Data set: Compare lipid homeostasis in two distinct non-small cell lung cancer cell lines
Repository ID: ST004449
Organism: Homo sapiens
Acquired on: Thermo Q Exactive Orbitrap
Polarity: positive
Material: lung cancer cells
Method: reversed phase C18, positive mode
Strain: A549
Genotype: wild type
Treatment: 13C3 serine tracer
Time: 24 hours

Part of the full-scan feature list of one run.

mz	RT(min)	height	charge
610.8746	1.09	2.4e6	-
400.8892	1.09	2.2e6	-
890.7982	1.09	2.1e6	-
886.8031	1.09	2.1e6	-
295.0250	1.09	2.0e6	-
470.9122	1.09	2.0e6	-
682.8106	1.09	2.0e6	-
535.0261	1.09	2.0e6	-
740.7688	1.09	2.0e6	-
692.8772	1.09	2.0e6	-
540.8510	1.09	1.9e6	-
946.7599	1.09	1.9e6	-
822.7722	1.09	1.9e6	-
402.8863	1.09	1.6e6	-
742.7671	1.09	1.6e6	-
948.7569	1.09	1.5e6	-
880.7296	1.09	1.5e6	-
680.8126	1.09	1.5e6	-
762.8149	1.09	1.4e6	-
309.9470	1.09	1.3e6	-
415.9946	1.09	1.3e6	-
800.7252	1.09	1.2e6	-
766.8116	1.09	1.2e6	-
824.7699	1.09	1.2e6	-
560.0078	1.09	1.1e6	-
1004.7185	1.09	1.1e6	-
684.8076	1.09	1.1e6	-
738.7712	1.09	1.1e6	-
820.7736	1.09	8.9e5	-
544.8456	1.09	8.6e5	-
318.8861	1.09	8.5e5	-
459.0312	1.09	8.4e5	-
588.0394	1.09	8.1e5	-
227.0500	1.09	7.2e5	-
320.8833	1.09	6.0e5	-
497.9976	1.10	2.7e6	-
544.0341	1.10	2.7e6	-
774.8814	1.10	2.5e6	-
764.8129	1.10	2.4e6	-
622.8541	1.10	2.3e6	-
624.8518	1.10	2.3e6	-
765.0615	1.10	2.1e6	-
910.8483	1.10	2.1e6	-
846.8160	1.10	2.0e6	-
572.0655	1.10	1.7e6	-
462.0310	1.10	1.6e6	-
1022.9996	1.10	1.5e6	-
970.8048	1.10	1.5e6	-
662.0040	1.10	1.5e6	-
844.8183	1.10	1.3e6	-
972.8027	1.10	1.3e6	-
552.9159	1.10	1.3e6	-
744.0075	1.10	1.2e6	-
541.0337	1.10	1.2e6	-
213.0221	1.10	1.2e6	-
826.0107	1.10	1.1e6	-
490.0623	1.10	1.0e6	-
848.8150	1.10	9.8e5	-
699.0330	1.10	8.3e5	-
906.7733	1.10	8.1e5	-
929.0678	1.10	7.9e5	-
316.0269	1.10	7.2e5	-
934.8932	1.12	2.2e6	-
870.8611	1.12	2.2e6	-
786.8597	1.12	2.2e6	-
856.8848	1.12	2.2e6	-
566.8926	1.12	2.1e6	-
648.8958	1.12	2.1e6	-
706.8550	1.12	1.9e6	-
704.8566	1.12	1.9e6	-
278.8990	1.12	1.5e6	-
868.8619	1.12	1.4e6	-
914.8442	1.12	1.4e6	-
994.8495	1.12	1.4e6	-
798.9262	1.12	1.3e6	-
476.9470	1.12	1.2e6	-
634.9189	1.12	1.2e6	-
928.8187	1.12	1.2e6	-
473.9531	1.12	1.1e6	-
1016.8953	1.12	1.0e6	-
716.9227	1.12	1.0e6	-
324.0403	1.12	1.0e6	-
331.0018	1.12	1.0e6	-
904.7743	1.12	9.5e5	-
992.8526	1.12	9.3e5	-
952.8642	1.12	9.3e5	-
251.9885	1.12	9.0e5	-
626.8485	1.12	8.7e5	-
719.9635	1.12	8.4e5	-
777.9216	1.12	7.1e5	-
654.0688	1.12	7.0e5	-
616.9097	1.12	6.4e5	-
493.9292	1.12	6.0e5	-
728.9010	1.13	2.7e6	-
426.9307	1.13	2.7e6	-
214.0061	1.13	2.2e6	-
788.8579	1.13	2.2e6	-
916.9520	1.13	2.1e6	-
960.9354	1.13	2.1e6	-
328.0352	1.13	2.1e6	-
